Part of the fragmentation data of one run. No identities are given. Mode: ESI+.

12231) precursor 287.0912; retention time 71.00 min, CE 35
202.9968=100.00%
268.2598=1.37%
269.2379=2.37%

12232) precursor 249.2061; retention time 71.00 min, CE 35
100.9589=8.96%
116.9624=12.92%
122.9529=3.91%
134.9216=1.63%
172.9545=100.00%
174.8555=8.12%
189.1503=2.60%
190.9920=4.37%
193.0208=2.80%
202.9871=4.35%
205.0739=3.40%
213.1557=2.72%
221.1498=6.05%
231.1225=33.47%

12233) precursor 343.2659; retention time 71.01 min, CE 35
269.1143=1.41%
307.1830=3.76%
325.2088=100.00%

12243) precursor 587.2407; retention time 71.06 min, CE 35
283.1742=11.51%
305.1055=16.83%
345.2120=8.50%
369.3218=7.34%
387.3432=6.08%
405.2322=100.00%
406.2012=15.05%
514.2467=10.25%
515.3139=8.00%
525.2719=7.49%
543.3240=12.79%
559.2825=16.00%
569.3240=33.81%
572.2959=11.38%

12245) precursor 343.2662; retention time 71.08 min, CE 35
247.2115=1.42%
307.1877=4.82%
314.3244=6.40%
315.3481=2.40%
325.2402=100.00%

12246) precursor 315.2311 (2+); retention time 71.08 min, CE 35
171.1878=3.89%
173.1508=4.41%
203.2013=5.74%
209.0144=3.71%
223.2149=5.35%
225.1848=4.36%
255.1334=16.36%
265.2594=31.10%
269.0478=5.53%
283.1553=100.00%
286.3569=3.88%
296.5603=19.07%
297.2309=36.62%
300.1918=3.83%

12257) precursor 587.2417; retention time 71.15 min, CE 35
283.1434=8.21%
305.1512=17.31%
345.1504=7.65%
369.2568=7.68%
377.2148=6.20%
405.1121=100.00%
406.2004=13.96%
514.3115=6.74%
515.3484=6.43%
525.3245=6.58%
543.3538=10.57%
559.3776=14.88%
569.2800=29.52%
572.3390=8.44%

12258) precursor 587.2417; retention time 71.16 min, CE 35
283.2310=10.16%
305.1041=21.41%
369.1472=7.36%
405.2311=100.00%
406.1936=74.22%
407.2742=11.23%
515.3068=11.74%
543.3078=7.34%
544.4245=10.53%
559.3917=10.60%
560.3995=10.14%
569.3094=22.11%
570.3368=24.46%
573.3032=8.03%

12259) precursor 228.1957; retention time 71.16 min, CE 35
94.9984=3.92%
97.0208=3.76%
109.0445=4.29%
111.0616=1.72%
119.0822=1.82%
128.9654=2.28%
133.0787=1.84%
135.1007=1.65%
147.1767=2.09%
151.1498=3.08%
175.1261=56.40%
186.9940=2.50%
193.1971=100.00%
211.1180=56.10%

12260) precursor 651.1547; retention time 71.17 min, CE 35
223.1236=1.67%
271.0392=100.00%
272.1171=95.21%
351.2340=1.50%
432.9968=1.50%
434.1702=6.68%
475.1121=2.06%
476.0434=4.01%
501.9056=2.71%
519.0693=38.53%
520.1085=85.50%
566.1343=9.00%
633.6743=5.16%
634.5465=2.71%

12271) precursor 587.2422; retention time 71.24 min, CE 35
283.2571=6.87%
305.1415=17.03%
345.2784=6.83%
369.2350=6.45%
404.2447=11.88%
405.2377=100.00%
406.1732=13.21%
514.2476=9.03%
515.2490=7.68%
525.3074=7.60%
543.3516=10.39%
559.3270=14.83%
569.2342=29.57%
572.3139=10.21%

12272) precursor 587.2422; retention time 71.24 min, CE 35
283.0290=9.88%
305.1029=21.31%
306.1869=9.91%
405.2562=100.00%
406.2184=82.28%
407.2919=14.90%
515.2189=9.49%
516.3729=9.16%
543.4000=12.02%
544.3323=13.77%
559.2371=11.49%
560.3208=13.72%
569.2872=20.41%
570.3067=30.62%

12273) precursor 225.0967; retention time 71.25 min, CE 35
105.0394=6.38%
141.0091=4.61%
147.0176=7.93%
163.0188=4.82%
165.1130=11.57%
169.0671=29.10%
179.1107=14.22%
183.1660=22.12%
183.9843=33.59%
189.1712=13.82%
196.9084=19.07%
206.9769=100.00%
208.0556=9.22%
209.0807=21.63%

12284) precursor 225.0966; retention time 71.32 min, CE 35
147.0137=6.75%
162.8839=3.76%
164.9406=15.76%
167.0446=4.02%
169.1203=17.14%
179.1246=14.73%
183.0173=16.17%
183.9393=25.54%
189.1113=14.56%
197.0625=21.68%
204.1857=3.59%
207.0919=100.00%
208.0745=7.69%
209.0412=14.34%

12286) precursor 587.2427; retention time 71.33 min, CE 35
283.2477=10.32%
305.0806=21.15%
306.2063=6.99%
345.1804=7.22%
387.2173=8.20%
405.2578=100.00%
406.1728=61.18%
407.1729=12.77%
515.3151=11.88%
543.3400=12.13%
559.2325=15.11%
560.3284=11.93%
569.2267=20.13%
570.3526=23.19%

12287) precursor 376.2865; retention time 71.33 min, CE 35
122.9717=11.34%
134.9559=9.32%
260.0103=7.81%
288.2743=14.53%
313.2293=14.44%
316.1864=7.23%
327.2189=17.24%
333.2492=21.70%
340.6824=7.67%
357.3995=20.14%
358.3180=100.00%
359.2942=25.12%
360.0619=7.45%
361.1684=7.38%

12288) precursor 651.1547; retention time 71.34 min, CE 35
271.0865=100.00%
272.1696=96.68%
313.1538=1.84%
403.1495=3.18%
404.3080=3.42%
432.9687=1.99%
434.1578=10.27%
476.1151=1.87%
502.1602=1.84%
519.1497=29.44%
520.1722=92.82%
566.1103=11.17%
633.9951=6.33%
635.4852=1.81%

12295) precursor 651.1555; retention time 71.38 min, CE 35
271.0728=100.00%
313.1588=1.70%
403.1390=1.43%
433.1031=3.37%
475.1541=3.17%
501.0837=2.20%
519.1501=58.45%
565.0736=4.81%
632.8726=2.12%

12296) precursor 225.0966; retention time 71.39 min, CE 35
104.9601=14.93%
147.1372=8.51%
154.9639=5.74%
165.0961=13.76%
169.0852=10.18%
179.0019=16.55%
181.1296=5.94%
182.9099=18.80%
183.9665=33.84%
189.0012=15.09%
197.0392=13.66%
206.9450=100.00%
208.2012=7.37%
209.0349=16.91%

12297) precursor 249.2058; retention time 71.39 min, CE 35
101.0089=5.21%
114.8774=30.30%
116.9169=12.85%
172.9787=100.00%
174.9484=10.49%
190.9700=2.62%
203.0670=5.59%
205.0077=2.38%
212.9776=2.40%
219.0687=3.56%
221.1766=5.07%
231.0595=34.96%
232.9935=9.12%
234.1048=99.51%

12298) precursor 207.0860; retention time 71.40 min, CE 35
68.9202=6.41%
89.0263=16.46%
110.9567=8.57%
123.0741=12.23%
133.0083=38.65%
144.9742=23.96%
146.9372=21.08%
150.9858=72.90%
175.0117=6.34%
176.1438=26.25%
177.0537=13.65%
179.0809=11.47%
189.0592=100.00%
192.0075=9.45%

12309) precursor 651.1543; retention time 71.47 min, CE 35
271.0282=100.00%
313.1472=1.56%
403.1884=1.54%
433.0906=5.64%
475.0811=3.21%
501.0487=1.56%
519.0948=66.70%
565.0495=3.39%
607.1122=1.63%
632.5295=1.13%

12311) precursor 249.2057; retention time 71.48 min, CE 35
101.0235=1.91%
114.8772=11.20%
116.9888=4.51%
123.0476=1.57%
172.9558=29.79%
174.9863=3.21%
193.1120=2.50%
202.9962=2.24%
205.2052=1.61%
219.1196=2.61%
221.1242=2.10%
231.0476=8.26%
232.9477=8.07%
233.9824=100.00%

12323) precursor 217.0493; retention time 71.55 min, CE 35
117.0127=1.68%
145.0512=1.34%
161.0612=2.49%
172.9528=12.18%
188.9581=8.48%
201.9568=100.00%

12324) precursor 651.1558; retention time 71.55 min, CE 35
271.1348=100.00%
313.1965=1.08%
403.2491=3.17%
433.1244=4.77%
475.1813=3.54%
501.1280=1.61%
519.0897=66.89%
565.1457=5.22%
607.0424=1.49%

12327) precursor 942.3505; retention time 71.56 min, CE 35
325.2856=100.00%
634.3755=51.56%
648.3302=94.19%
762.1712=94.24%
780.6676=39.99%
802.8137=43.82%
883.8184=35.91%
924.4330=96.04%

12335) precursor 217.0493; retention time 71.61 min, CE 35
115.0135=1.10%
117.0445=1.68%
145.1012=1.18%
160.9004=2.06%
173.0674=12.87%
189.0732=5.85%
201.9566=100.00%
217.0493=1.47%

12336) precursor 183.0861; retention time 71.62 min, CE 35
68.9403=2.97%
87.0731=1.66%
98.9567=2.96%
111.0067=3.37%
123.0260=1.59%
129.0046=10.72%
137.0825=2.59%
138.9748=1.93%
141.9993=5.30%
146.9296=59.33%
155.0730=1.58%
164.9330=100.00%

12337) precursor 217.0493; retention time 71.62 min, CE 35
115.0533=1.09%
116.9412=1.59%
118.0414=1.02%
145.0242=1.37%
146.0478=1.56%
161.0027=1.38%
162.0528=1.43%
173.0428=14.58%
174.1066=12.25%
189.0226=2.43%
190.0076=4.58%
201.9564=100.00%
203.0153=83.30%

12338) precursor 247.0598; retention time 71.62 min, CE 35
217.0274=1.51%
218.0635=3.02%
232.1527=53.17%
233.0160=100.00%

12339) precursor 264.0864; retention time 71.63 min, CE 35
94.9285=11.99%
134.1527=19.48%
163.1352=12.19%
166.0897=11.25%
192.9928=11.52%
204.1188=28.86%
205.1276=30.81%
218.0328=35.47%
221.2469=12.08%
228.0827=19.78%
228.9588=16.25%
244.0535=32.67%
245.8690=100.00%
252.9260=53.56%

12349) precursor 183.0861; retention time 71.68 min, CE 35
68.9675=4.18%
99.0138=3.21%
105.0269=3.49%
110.9647=2.82%
122.9651=4.65%
129.0319=7.67%
137.0780=5.13%
138.9623=5.87%
141.0277=1.58%
141.9193=10.84%
147.0484=56.10%
153.0870=1.69%
154.9813=3.46%
165.0261=100.00%

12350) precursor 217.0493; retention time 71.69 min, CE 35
115.0091=1.07%
117.0180=1.59%
145.0488=1.31%
161.0167=1.25%
173.0789=12.81%
174.0455=6.02%
189.0137=2.70%
190.0751=1.85%
202.0359=100.00%
203.0074=41.14%
217.0505=2.49%

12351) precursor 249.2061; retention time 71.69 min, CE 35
114.9135=2.52%
116.8487=1.40%
172.9350=6.00%
218.1512=1.12%
219.0239=3.48%
228.2330=1.53%
231.1089=4.10%
233.0152=8.37%
234.0027=100.00%
235.0998=1.37%

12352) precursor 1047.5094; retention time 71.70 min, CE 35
311.0334=35.08%
473.0459=6.59%
490.2725=4.49%
719.4747=6.23%
737.4172=5.19%
755.1609=14.75%
813.7489=4.82%
849.3798=14.66%
867.3062=19.95%
885.2427=100.00%
917.3323=7.33%
1011.2449=4.67%
1029.2930=29.42%
1029.9734=5.06%

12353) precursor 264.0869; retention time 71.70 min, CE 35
119.9527=17.24%
188.1755=17.79%
189.1352=18.92%
190.9349=21.34%
204.0181=22.99%
207.1864=16.17%
209.1074=15.80%
218.9780=47.31%
219.8565=19.14%
235.2228=27.91%
244.1546=26.37%
245.2865=26.64%
246.1397=100.00%
247.1069=43.53%

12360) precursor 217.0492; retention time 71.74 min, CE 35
114.9762=1.02%
117.0282=1.70%
144.9540=1.46%
160.9778=1.52%
173.0070=13.96%
174.0539=7.89%
189.0380=2.36%
190.1566=1.63%
201.9415=100.00%
203.0025=56.40%
217.0453=2.29%

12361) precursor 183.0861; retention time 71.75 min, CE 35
68.8835=2.61%
86.8788=2.54%
98.9840=1.76%
104.8934=2.49%
110.9714=4.51%
123.0879=5.92%
129.0941=10.29%
137.0462=6.95%
138.9353=6.60%
141.9076=7.84%
147.0321=57.42%
155.0741=3.80%
164.9577=100.00%
168.0650=1.71%

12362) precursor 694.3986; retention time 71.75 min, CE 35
353.1255=65.14%
367.0832=37.84%
443.2230=39.97%
453.8289=87.16%
497.4098=37.30%
514.1523=60.06%
534.3627=44.92%
541.3069=39.99%
595.7748=55.18%
659.2524=46.58%
663.0160=32.47%
663.6866=31.52%
675.6821=43.26%
676.3571=100.00%

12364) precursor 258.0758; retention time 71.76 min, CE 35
161.9230=15.83%
168.0272=20.23%
170.0047=10.10%
173.0832=10.46%
201.9565=9.78%
214.1771=15.06%
217.0664=11.17%
222.1703=22.00%
229.2158=18.70%
230.2905=19.56%
237.1189=15.16%
238.0352=11.58%
240.3013=100.00%
251.1526=33.47%

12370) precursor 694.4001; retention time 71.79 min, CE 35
272.2281=12.29%
335.2984=6.68%
353.1718=89.01%
400.1984=7.17%
481.3737=15.31%
482.3039=6.76%
497.2265=78.37%
514.4382=26.78%
542.2045=7.84%
551.6628=9.97%
634.7245=10.75%
659.3455=51.66%
675.3195=45.80%
676.3709=100.00%

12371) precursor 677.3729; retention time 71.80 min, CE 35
246.0641=35.03%
265.0275=34.47%
305.9919=33.06%
329.0334=26.61%
350.7875=28.17%
423.0288=35.69%
486.2781=34.30%
493.0118=38.45%
510.5805=28.96%
545.6332=84.72%
603.2799=36.67%
641.0939=76.71%
645.3267=100.00%
659.1491=64.60%

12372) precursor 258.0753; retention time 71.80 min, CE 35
76.9095=17.46%
81.0069=13.61%
131.9929=17.83%
144.1173=15.11%
167.0474=13.00%
197.8980=15.62%
216.2228=16.09%
217.2169=17.07%
229.0379=22.66%
230.0252=31.88%
237.0089=29.91%
239.2607=49.34%
240.1286=100.00%
240.9294=36.35%

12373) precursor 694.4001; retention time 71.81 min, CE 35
315.1078=23.22%
354.3287=25.44%
401.1383=18.46%
498.2642=34.99%
501.3781=16.42%
553.0612=16.33%
557.1258=27.49%
579.2656=13.49%
597.2972=28.32%
608.8327=18.71%
634.5674=27.20%
635.3320=16.44%
676.2756=15.66%
677.3240=100.00%

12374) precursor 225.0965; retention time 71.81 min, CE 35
109.0895=4.26%
147.0790=5.51%
150.8808=5.80%
165.0096=18.91%
168.9572=6.60%
176.7897=9.61%
179.0093=18.69%
183.1713=27.32%
183.9976=29.93%
189.0855=4.21%
197.1756=26.98%
207.0915=100.00%
209.0586=22.80%
210.1067=6.55%

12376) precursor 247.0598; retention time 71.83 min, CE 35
217.0369=3.20%
231.9973=100.00%

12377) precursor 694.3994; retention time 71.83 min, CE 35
261.2012=39.55%
287.2144=11.41%
309.0773=13.23%
353.1011=82.52%
481.2631=35.33%
497.3311=100.00%
515.3497=12.73%
551.6740=16.26%
560.7264=16.06%
562.5956=10.95%
622.8763=21.02%
659.2181=62.45%
676.5590=47.02%
677.2522=10.94%

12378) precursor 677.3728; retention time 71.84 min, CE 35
260.9084=17.64%
301.1150=10.60%
345.3243=36.43%
365.3950=14.69%
449.3856=27.91%
471.5237=11.49%
505.9351=45.75%
579.0832=10.61%
603.6185=16.92%
617.2960=23.02%
630.4496=21.14%
641.3316=23.08%
649.0793=17.59%
659.3862=100.00%

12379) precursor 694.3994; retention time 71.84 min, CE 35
271.3056=10.58%
431.3654=20.78%
439.4301=13.88%
498.3414=27.49%
515.1093=16.37%
563.1396=21.59%
576.2051=10.72%
580.1105=14.75%
620.4562=12.55%
629.5532=19.54%
659.3762=11.08%
660.2413=11.71%
665.3969=11.85%
677.4066=100.00%

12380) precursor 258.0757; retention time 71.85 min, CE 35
76.9969=14.54%
120.0841=10.25%
161.0101=10.18%
200.1651=11.87%
201.1432=14.99%
216.1939=21.00%
216.9856=21.72%
222.1201=10.30%
227.1880=15.58%
230.2282=25.46%
237.0497=27.54%
239.1689=64.11%
240.2163=100.00%
241.0468=42.46%

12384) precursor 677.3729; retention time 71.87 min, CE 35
353.2092=72.12%
371.4079=44.36%
473.4097=60.21%
476.7571=55.76%
491.8979=66.16%
515.0269=89.70%
515.6992=42.97%
521.1916=41.89%
533.4208=41.24%
611.3397=42.19%
647.1844=78.61%
658.2619=100.00%
659.2274=84.72%
662.5587=68.51%

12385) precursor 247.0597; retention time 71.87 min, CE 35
216.9914=2.78%
232.0176=100.00%

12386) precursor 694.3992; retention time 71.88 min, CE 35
346.2087=46.34%
395.2330=43.60%
411.2043=38.26%
439.2916=61.57%
498.0660=100.00%
511.2066=48.85%
560.7894=55.71%
581.2874=48.93%
591.3257=47.80%
597.8389=40.99%
634.2778=41.02%
665.5633=46.29%
676.9602=55.91%
677.6169=68.70%

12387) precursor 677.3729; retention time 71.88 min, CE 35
333.3691=38.06%
344.3177=77.10%
375.3496=31.57%
388.1675=55.66%
420.8939=34.23%
424.1105=49.98%
432.3636=57.76%
491.5732=43.24%
535.4314=100.00%
593.0214=51.81%
618.2954=42.75%
632.6677=34.42%
645.4031=63.43%
660.5781=39.16%

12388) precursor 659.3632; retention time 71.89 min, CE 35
303.3102=15.69%
315.3212=13.20%
335.2679=89.21%
351.2872=23.74%
369.3649=32.37%
377.2258=36.62%
387.3399=22.08%
405.2745=16.35%
419.3517=16.49%
425.3553=14.32%
443.3000=89.36%
461.4373=64.94%
479.3597=100.00%
497.2960=37.26%

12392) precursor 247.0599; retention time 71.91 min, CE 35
217.0244=3.40%
231.9855=100.00%

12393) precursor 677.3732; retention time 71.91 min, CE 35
221.1303=21.92%
351.2390=22.55%
380.0016=16.97%
387.1110=18.46%
462.9316=27.17%
470.9813=22.00%
524.4140=20.52%
549.2773=37.30%
558.5219=25.07%
597.1984=17.90%
619.9965=27.49%
646.3391=22.56%
659.8730=100.00%
660.7007=46.19%

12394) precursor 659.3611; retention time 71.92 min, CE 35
303.2260=15.59%
327.3228=15.43%
333.3174=15.52%
335.3006=78.66%
351.3533=34.08%
369.3710=43.92%
377.2323=28.49%
387.2162=20.98%
405.3546=16.92%
425.2693=15.55%
443.4205=98.88%
461.4283=77.25%
479.3018=100.00%
497.3723=26.00%

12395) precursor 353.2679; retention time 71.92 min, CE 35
135.0843=3.34%
149.1492=4.35%
151.1389=2.63%
159.1057=3.03%
163.0777=5.60%
173.1151=3.60%
177.0412=4.36%
187.1432=3.79%
243.1960=30.71%
245.1607=4.05%
261.1762=100.00%
279.2449=9.74%
317.3736=4.67%
335.2090=42.92%

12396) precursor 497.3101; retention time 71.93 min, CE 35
173.1806=9.12%
243.1244=14.89%
259.1579=8.20%
261.2675=27.81%
303.2322=10.16%
327.2173=8.98%
333.3157=7.98%
335.3426=100.00%
351.3084=19.90%
369.3298=27.22%
405.1496=9.83%
443.2836=30.37%
461.3545=30.91%
479.3300=46.41%

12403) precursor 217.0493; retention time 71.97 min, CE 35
117.0030=1.49%
145.0770=1.11%
161.0736=1.81%
173.0065=12.49%
189.0734=2.14%
201.9945=100.00%

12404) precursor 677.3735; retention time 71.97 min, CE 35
243.2281=76.86%
262.2805=59.91%
349.1484=61.13%
355.2677=63.87%
451.2722=68.80%
453.4562=74.02%
454.2888=62.60%
532.0710=69.97%
569.7871=100.00%
571.5192=55.71%
618.0801=71.97%
621.4645=82.62%
652.8752=55.81%
661.0904=84.52%

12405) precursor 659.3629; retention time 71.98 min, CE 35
285.2580=12.99%
333.2416=13.35%
335.3517=76.71%
351.3166=28.71%
369.2780=41.63%
377.3742=29.61%
387.2714=16.30%
405.2598=12.10%
419.3869=24.11%
425.3516=15.50%
443.3895=88.77%
461.3702=61.62%
479.2220=100.00%
497.3703=21.01%

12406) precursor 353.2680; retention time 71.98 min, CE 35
137.0534=3.14%
149.1109=2.73%
159.0382=3.29%
163.0467=5.41%
173.1763=5.47%
177.1696=3.77%
187.1488=3.74%
243.1926=28.47%
253.2161=3.46%
261.1967=100.00%
263.1625=2.96%
279.2018=10.29%
317.2557=5.72%
335.2703=43.41%

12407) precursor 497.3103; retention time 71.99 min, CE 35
173.0477=11.77%
243.2496=12.99%
261.2786=26.17%
279.2738=9.24%
303.2849=9.27%
315.3427=9.17%
333.3895=8.99%
335.3430=100.00%
341.3287=9.25%
351.2688=16.98%
369.3519=21.26%
443.2853=35.67%
461.3914=31.23%
479.2834=43.48%

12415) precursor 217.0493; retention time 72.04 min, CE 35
117.0031=1.64%
143.0698=1.13%
145.0369=1.02%
161.0249=1.63%
173.0408=11.22%
189.0569=2.83%
201.9810=100.00%

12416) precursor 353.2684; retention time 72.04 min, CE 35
149.0585=3.79%
159.1224=3.14%
163.1080=4.64%
173.1385=5.33%
177.1522=3.31%
187.1335=3.08%
243.1872=34.25%
244.2753=7.85%
245.2048=3.70%
261.1700=100.00%
263.2834=3.34%
279.2214=14.20%
317.3606=5.72%
335.3865=43.36%

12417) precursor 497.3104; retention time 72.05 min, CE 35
173.1610=8.92%
243.1876=11.54%
261.2760=24.52%
303.2818=9.52%
315.2852=8.36%
327.3033=8.64%
335.3037=100.00%
351.3559=21.41%
369.2654=21.78%
387.3806=8.28%
405.2848=10.60%
443.3333=43.12%
461.4189=26.39%
479.1861=40.70%

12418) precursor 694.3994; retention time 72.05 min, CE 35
277.1917=2.62%
351.3607=2.42%
358.1848=100.00%
358.7899=16.00%
498.4388=3.79%
499.3098=3.02%
534.6934=28.71%
615.2981=71.88%
616.0520=20.89%
660.1240=2.28%
661.4550=4.97%
678.1860=9.91%
679.1325=6.97%
686.9417=2.27%

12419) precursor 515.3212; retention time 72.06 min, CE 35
207.0783=11.19%
255.2091=14.06%
267.2142=13.38%
269.1653=11.60%
297.3382=13.06%
298.9073=22.68%
350.7521=11.73%
383.4154=17.48%
407.4560=21.20%
443.3903=16.71%
467.3920=11.36%
471.4629=11.96%
479.2886=14.10%
497.3408=100.00%

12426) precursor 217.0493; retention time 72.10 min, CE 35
116.9261=1.89%
145.0676=1.80%
161.0331=1.41%
173.0444=13.55%
189.0457=1.94%
201.9921=100.00%

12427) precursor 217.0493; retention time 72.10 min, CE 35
114.9386=1.11%
117.0814=1.87%
145.0065=1.58%
146.0674=1.17%
161.0855=1.19%
173.0375=15.36%
174.0443=9.25%
189.0352=1.73%
190.0968=1.40%
201.9881=100.00%
202.9707=71.19%
217.0502=2.67%

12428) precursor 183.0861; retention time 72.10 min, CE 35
86.9462=1.03%
98.9417=1.80%
105.0557=1.23%
110.9754=2.16%
123.0774=4.60%
128.9311=11.47%
137.0488=4.88%
138.8516=5.16%
141.8358=8.44%
146.9598=51.42%
155.0954=1.55%
162.0933=3.53%
164.9888=100.00%

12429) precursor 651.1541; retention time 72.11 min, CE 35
271.1509=100.00%
313.1656=1.01%
403.2939=2.05%
433.1718=5.71%
475.1512=2.70%
501.2067=1.45%
519.1255=67.48%
565.0924=6.19%
633.0038=1.80%

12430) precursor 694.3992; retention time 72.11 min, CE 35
277.1082=11.93%
309.1529=5.12%
358.1990=100.00%
358.9003=18.70%
439.9676=4.01%
492.3921=5.41%
534.4114=23.29%
535.1014=6.95%
560.2444=5.05%
598.3211=5.94%
615.6720=76.66%
677.2587=5.40%
678.5587=22.41%
679.5193=9.78%

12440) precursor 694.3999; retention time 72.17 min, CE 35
243.2257=15.89%
261.1353=18.04%
272.1603=19.40%
275.1258=18.02%
335.2857=22.61%
352.7505=41.99%
453.1880=48.41%
454.3635=15.19%
481.3551=36.72%
497.3474=66.41%
654.4636=16.75%
659.1755=81.88%
675.4236=25.46%
676.8221=100.00%

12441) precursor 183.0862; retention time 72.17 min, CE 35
68.9898=2.75%
98.9421=2.84%
104.9217=1.98%
110.9661=1.39%
122.9942=3.90%
128.9858=9.72%
137.1234=4.08%
139.0129=2.65%
140.8629=1.08%
141.8801=4.97%
147.0104=58.11%
164.9829=100.00%
168.2094=1.11%

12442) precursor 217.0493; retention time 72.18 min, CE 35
117.0237=1.78%
145.0600=1.26%
161.0760=1.46%
173.0304=14.39%
174.1019=6.10%
188.9750=2.14%
201.9747=100.00%
202.9666=46.68%

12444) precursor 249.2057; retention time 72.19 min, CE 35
100.9158=10.55%
114.8515=36.18%
117.0144=30.86%
132.9337=4.99%
134.8627=2.65%
158.9582=4.08%
172.9033=100.00%
174.8952=17.76%
189.0711=2.59%
193.0039=2.86%
221.0525=4.53%
228.2149=7.45%
231.0734=29.71%
234.0446=15.50%

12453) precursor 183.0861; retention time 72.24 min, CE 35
68.9693=3.73%
98.8778=3.08%
110.9698=2.77%
123.0752=2.07%
128.9429=10.16%
137.0736=3.31%
138.8395=2.81%
141.8764=4.29%
147.0585=57.91%
164.9943=100.00%

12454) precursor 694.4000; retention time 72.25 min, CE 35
271.2520=15.69%
335.3246=26.59%
353.2497=47.09%
453.4089=78.42%
454.3411=21.90%
461.1583=15.45%
481.1603=37.23%
497.2624=35.72%
549.1063=13.77%
560.2516=21.62%
615.3879=16.32%
659.4691=17.91%
675.9731=100.00%
676.6693=31.93%

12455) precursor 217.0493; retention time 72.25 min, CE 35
114.9677=1.19%
116.9918=1.79%
145.0818=1.01%
161.0380=1.41%
172.9772=14.06%
173.9816=9.50%
189.1048=2.04%
190.0976=1.38%
202.0553=100.00%
203.0099=64.11%

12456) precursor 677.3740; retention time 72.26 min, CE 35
337.3215=21.31%
387.1078=35.16%
399.2826=15.98%
482.4165=29.93%
489.5524=14.71%
497.4848=60.60%
515.5481=53.17%
551.6954=17.09%
599.1769=14.48%
603.2469=49.37%
631.0635=15.48%
641.4069=41.31%
659.3107=100.00%
667.7098=23.84%

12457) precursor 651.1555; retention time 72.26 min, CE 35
271.0456=100.00%
403.2217=1.71%
433.0167=4.90%
475.1345=2.96%
501.1074=1.43%
519.1872=66.65%
565.0449=4.73%
633.0504=1.64%

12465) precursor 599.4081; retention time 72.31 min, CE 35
209.0781=3.56%
221.2198=12.46%
233.2057=4.00%
281.2038=5.20%
359.2856=3.63%
364.2742=5.04%
377.3497=5.33%
391.3583=4.12%
441.2881=6.46%
489.4872=4.83%
493.4325=5.32%
507.3730=100.00%
563.3766=7.08%
581.4091=44.97%

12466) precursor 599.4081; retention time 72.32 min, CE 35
221.2161=10.29%
222.0820=5.15%
281.3305=4.25%
365.3619=6.51%
378.2853=5.30%
392.2173=4.37%
441.4967=4.65%
442.4115=4.75%
494.3710=5.16%
507.3343=19.06%
508.3712=100.00%
546.5400=4.64%
564.4412=9.86%
582.4221=70.51%

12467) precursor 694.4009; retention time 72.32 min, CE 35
271.0564=48.56%
335.1491=85.35%
385.2352=53.47%
454.4456=64.31%
482.2451=43.68%
497.3724=63.92%
520.1099=66.46%
550.3959=92.19%
558.5453=100.00%
561.4611=66.80%
594.8696=57.42%
635.6221=54.83%
659.0371=48.07%
676.5624=59.57%

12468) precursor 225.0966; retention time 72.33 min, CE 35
105.0435=6.54%
147.0704=8.67%
165.0879=21.91%
167.0085=5.92%
169.0115=12.83%
179.1543=19.60%
182.9823=22.74%
183.9834=30.42%
189.0871=17.79%
197.1087=19.23%
207.0138=100.00%
208.0895=9.68%
209.0676=17.36%
209.9888=6.25%

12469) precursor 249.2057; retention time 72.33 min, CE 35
100.9973=10.35%
114.9366=43.19%
116.9349=32.35%
123.0401=3.17%
132.8777=4.52%
159.0072=3.25%
173.0648=100.00%
175.1834=14.01%
189.0496=3.51%
202.9802=3.40%
207.1605=3.08%
221.1531=3.74%
231.0563=26.56%
234.1590=6.90%

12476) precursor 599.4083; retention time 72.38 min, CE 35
209.1312=5.08%
221.2370=12.35%
237.2310=3.09%
281.1834=3.64%
299.2675=3.77%
359.3273=3.81%
364.3250=3.89%
377.3824=6.40%
391.2964=4.66%
441.4160=6.06%
489.5390=3.84%
507.3967=100.00%
563.4526=5.89%
581.4200=44.09%

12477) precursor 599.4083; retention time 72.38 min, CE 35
221.1482=12.02%
222.1494=5.94%
360.3552=7.05%
365.3329=5.83%
378.3752=6.20%
442.4451=5.88%
490.3663=5.24%
494.3671=6.12%
507.4718=39.58%
508.3873=100.00%
526.3798=6.84%
564.4202=15.75%
581.7367=14.37%
582.4258=70.90%

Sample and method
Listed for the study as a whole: Petroselinum crispum, blank sample
Acquired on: LTQ-FT (Thermo Fisher Scientific)
This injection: cultivar: Paramount; tissue: shoot; organism: Petroselinum crispum; treatment: greenhouse grown, 15N labeled
Title: LC-MS analysis of parsley
